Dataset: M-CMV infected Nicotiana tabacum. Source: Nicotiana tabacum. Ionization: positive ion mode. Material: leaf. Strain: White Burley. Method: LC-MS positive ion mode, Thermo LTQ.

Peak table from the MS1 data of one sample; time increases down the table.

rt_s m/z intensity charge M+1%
337 983.8 2.5e4 - -
337 432.6 2.4e4 - -
337 773.8 2.2e4 1 63
337 461.6 2.1e4 - -
337 949.6 2.1e4 1 63
337 976.8 2.1e4 - -
337 922.0 2.0e4 - -
337 982.0 2.0e4 - -
337 631.3 2.0e4 1 65
337 491.6 2.0e4 - -
337 966.8 1.8e4 - -
337 967.9 1.8e4 - -
337 942.9 1.8e4 - -
337 368.4 1.7e4 - -
337 946.8 1.7e4 - -
337 305.1 9.1e4 - -
337 879.7 9.0e4 - -
337 880.5 8.7e4 1 87
337 909.7 8.5e4 1 67
337 313.4 7.9e4 - -
337 586.4 7.8e4 - -
337 987.7 7.6e4 1 52
337 309.4 7.1e4 - -
337 831.8 6.1e4 1 82
337 136.9 5.9e4 - -
337 820.9 5.5e4 1 59
337 851.9 5.5e4 1 69
337 808.8 5.4e4 1 69
337 705.8 5.3e4 - -
337 863.9 5.3e4 1 85
337 901.9 5.1e4 1 55
337 904.6 4.7e4 - -
337 865.8 4.4e4 - -
337 629.1 4.3e4 1 32
337 366.6 4.1e4 1 27
337 763.4 3.9e4 - -
337 892.8 3.9e4 - -
337 789.1 3.7e4 - -
337 335.3 3.7e4 - -
337 307.5 3.6e4 - -
337 943.9 3.6e4 1 42
337 854.6 3.4e4 - -
337 792.6 3.3e4 - -
337 343.4 3.2e4 - -
337 931.2 3.2e4 - -
337 810.7 3.2e4 1 72
337 728.7 3.2e4 - -
337 883.9 3.1e4 - -
337 710.4 3.0e4 - -
337 733.8 2.8e4 1 65
337 583.5 2.7e4 - -
337 817.8 2.4e4 - -
337 930.0 2.4e4 - -
337 782.0 2.4e4 - -
337 857.8 2.4e4 - -
337 463.3 2.3e4 - -
337 947.8 2.3e4 - -
337 397.3 2.3e4 - -
337 899.8 2.3e4 - -
337 695.9 2.2e4 1 71
337 977.6 2.2e4 1 83
337 693.7 2.1e4 1 51
337 927.8 2.1e4 1 91
337 392.2 2.1e4 - -
337 812.8 2.0e4 - -
337 363.4 2.0e4 - -
337 707.7 1.9e4 - -
337 957.7 1.9e4 - -
337 665.7 1.9e4 - -
337 813.7 1.9e4 - -
337 926.7 1.9e4 - -
337 512.6 1.9e4 - -
337 635.7 1.8e4 - -
337 115.0 1.8e4 - -
337 941.8 1.7e4 - -
337 380.4 4.8e4 - -
337 828.9 4.3e4 - -
337 859.7 4.2e4 1 62
337 371.6 4.0e4 - -
337 297.3 3.9e4 - -
337 782.8 3.4e4 1 74
337 429.5 3.3e4 - -
337 385.4 3.1e4 - -
337 839.9 3.0e4 - -
337 340.3 2.9e4 - -
337 932.8 2.8e4 1 83
337 424.3 2.7e4 - -
337 355.4 2.6e4 - -
337 857.0 2.5e4 - -
337 919.8 2.3e4 - -
337 654.0 2.1e4 - -
337 468.6 2.1e4 - -
337 935.7 2.0e4 - -
337 754.7 2.0e4 - -
337 208.2 1.8e4 - -
337 965.9 1.7e4 - -
338 454.4 5.5e4 - -
338 292.3 5.4e4 - -
338 336.4 4.8e4 - -
338 476.4 4.2e4 - -
338 728.3 3.1e4 - -
338 731.1 2.6e4 - -
338 869.9 2.5e4 - -
338 837.8 2.4e4 - -
338 341.5 2.3e4 - -
338 293.3 2.1e4 - -
338 923.6 2.0e4 - -
338 975.5 1.8e4 1 66
338 515.5 4.9e4 - -
338 295.9 3.1e4 - -
338 666.5 2.0e4 - -
338 953.4 1.8e4 - -
339 737.9 3.1e4 - -
339 986.1 2.8e4 1 57
339 270.5 7.2e4 - -
339 989.9 5.8e4 - -
339 352.3 5.1e4 - -
339 443.6 4.9e4 - -
339 738.4 4.5e4 - -
339 731.8 4.4e4 1 40
339 522.6 4.4e4 - -
339 427.4 4.3e4 - -
339 331.4 4.0e4 - -
339 885.0 3.3e4 - -
339 797.7 3.3e4 - -
339 350.3 3.1e4 - -
339 348.2 2.7e4 - -
339 394.4 2.1e4 - -
340 449.6 5.6e4 1 28
340 357.4 4.1e4 - -
340 291.2 2.2e4 - -
340 723.7 5.4e4 1 40
340 339.5 3.5e4 - -
340 782.4 1.7e4 - -
341 538.2 8.3e4 1 42
341 334.3 4.9e4 - -
341 284.4 3.8e4 - -
341 803.8 3.7e4 - -
341 853.5 2.6e4 - -
341 288.3 2.4e4 - -
341 984.2 1.6e4 1 86
341 654.8 3.3e4 - -
341 295.0 2.4e4 - -
341 200.3 2.2e4 - -
341 417.4 1.8e4 - -
341 510.4 1.7e4 - -
341 757.6 4.2e4 1 43
341 296.2 2.5e4 - -
341 749.6 2.2e4 - -
341 585.6 2.2e4 - -
341 200.1 1.8e4 - -
341 160.3 1.7e4 - -
342 794.5 2.1e4 - -
342 300.5 4.2e4 - -
342 322.4 2.4e4 - -
342 676.9 2.3e4 1 62
342 948.7 2.2e4 - -
342 584.5 2.2e4 - -
342 179.4 1.8e4 - -
342 381.4 1.8e4 - -
343 852.5 2.8e4 - -
343 287.2 2.4e4 - -
343 974.7 2.3e4 - -
343 721.2 2.2e4 - -
343 655.8 2.0e4 1 51
343 981.9 1.9e4 - -
343 756.5 5.5e4 - -
343 427.6 4.0e4 1 24
343 773.7 3.0e4 - -
343 851.7 2.8e4 - -
343 607.8 2.7e4 - -
343 902.7 2.7e4 - -
343 761.8 2.6e4 1 75
343 623.7 2.6e4 - -
343 836.4 2.5e4 - -
343 122.9 2.1e4 - -
343 896.8 2.1e4 - -
343 816.6 2.1e4 - -
343 953.0 2.0e4 - -
343 599.4 1.9e4 - -
343 899.0 1.9e4 - -
343 941.8 1.7e4 - -
343 608.3 3.0e4 - -
343 613.4 1.9e4 - -
343 511.0 1.9e4 - -
343 599.7 1.8e4 - -
344 880.6 8.9e4 - -
344 334.1 8.7e4 1 26
344 317.4 8.5e4 1 27
344 352.1 5.3e4 - -
344 303.4 5.3e4 - -
344 687.1 4.1e4 1 61
344 295.2 2.7e4 - -
344 165.0 2.5e4 - -
344 273.3 1.9e4 - -
344 970.3 6.2e4 - -
344 822.5 5.3e4 1 64
344 881.0 4.8e4 1 85
344 994.3 1.6e4 - -
345 846.8 5.6e4 1 62
